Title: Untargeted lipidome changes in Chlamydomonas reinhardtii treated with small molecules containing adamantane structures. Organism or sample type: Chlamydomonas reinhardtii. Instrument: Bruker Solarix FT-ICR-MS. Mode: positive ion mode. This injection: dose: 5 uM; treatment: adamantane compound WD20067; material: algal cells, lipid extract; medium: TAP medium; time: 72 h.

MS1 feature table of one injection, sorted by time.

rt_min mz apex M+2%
26.46 444.372 2.3e6 -
26.47 183.642 1.0e7 -
26.47 938.648 5.9e6 17
26.47 928.505 4.6e6 22
26.47 1940.616 4.5e6 -
26.47 756.499 4.3e6 -
26.47 888.517 4.3e6 -
26.47 892.630 4.0e6 -
26.47 866.618 3.9e6 -
26.47 1807.973 3.3e6 -
26.47 746.520 2.4e6 -
26.47 190.400 2.1e6 -
26.48 818.572 9.0e6 -
26.48 760.745 7.0e6 -
26.48 954.581 4.7e6 -
26.48 245.187 4.1e6 -
26.48 183.635 2.2e6 -
26.49 845.601 9.0e6 -
26.49 820.595 8.9e6 -
26.49 708.417 7.3e6 12
26.49 1928.093 4.2e6 -
26.49 183.638 4.0e6 -
26.49 818.449 3.4e6 -
26.49 840.609 3.2e6 -
26.49 845.470 3.0e6 -
26.49 1944.831 2.9e6 -
26.49 847.655 2.6e6 -
26.49 782.511 2.4e6 -
26.49 770.492 2.4e6 -
26.50 253.865 7.0e6 -
26.50 734.313 7.0e6 -
26.50 756.533 5.3e6 -
26.50 766.575 4.5e6 -
26.50 409.823 2.7e6 -
26.51 190.150 8.8e6 -
26.51 846.664 8.2e6 -
26.51 190.146 7.7e6 -
26.51 734.231 4.7e6 -
26.51 1605.224 4.6e6 -
26.51 190.397 3.0e6 -
26.51 841.663 2.9e6 -
26.51 152.124 2.2e6 -
26.53 253.518 9.3e6 -
26.53 245.181 5.9e6 -
26.53 929.571 4.3e6 -
26.53 1631.228 3.4e6 -
26.53 253.513 3.0e6 -
26.53 396.315 2.2e6 -
26.53 939.665 2.2e6 -
26.54 760.254 5.9e6 -
26.54 190.155 5.5e6 -
26.54 782.551 4.5e6 -
26.54 760.190 3.8e6 -
26.54 734.805 3.6e6 -
26.55 770.538 3.5e6 -
26.56 245.215 8.4e6 -
26.56 1932.247 5.1e6 -
26.56 1493.682 3.0e6 53
26.56 710.558 2.9e6 -
26.56 760.985 2.2e6 -
26.57 245.189 1.1e7 -
26.57 380.764 8.1e6 -
26.57 253.520 8.0e6 -
26.57 253.876 6.0e6 -
26.57 888.691 5.5e6 -
26.57 871.505 4.0e6 -
26.57 1443.097 3.9e6 -
26.57 761.243 3.8e6 -
26.57 866.621 2.9e6 -
26.57 770.515 2.9e6 -
26.57 183.642 2.6e6 -
26.57 847.671 2.2e6 -
26.57 354.283 2.2e6 -
26.57 893.492 2.2e6 -
26.58 190.158 6.1e6 -
26.58 253.563 3.6e6 -
26.58 758.547 3.2e6 -
26.58 245.224 3.2e6 -
26.58 892.629 2.5e6 -
26.58 760.120 2.3e6 -
26.58 821.595 2.0e6 -
26.59 367.837 1.1e7 -
26.59 380.791 1.1e7 -
26.59 380.774 5.7e6 -
26.59 367.350 5.0e6 -
26.59 735.788 4.3e6 -
26.59 396.310 3.6e6 -
26.60 735.733 7.2e6 -
26.60 245.177 4.4e6 -
26.60 760.869 3.6e6 -
26.60 866.590 2.4e6 -
26.61 253.558 9.9e6 -
26.61 190.161 8.0e6 -
26.61 760.813 6.2e6 -
26.61 1936.397 5.8e6 -
26.61 760.280 5.3e6 -
26.61 1467.407 5.2e6 -
26.61 190.166 4.9e6 -
26.61 253.871 4.2e6 -
26.61 245.537 3.9e6 -
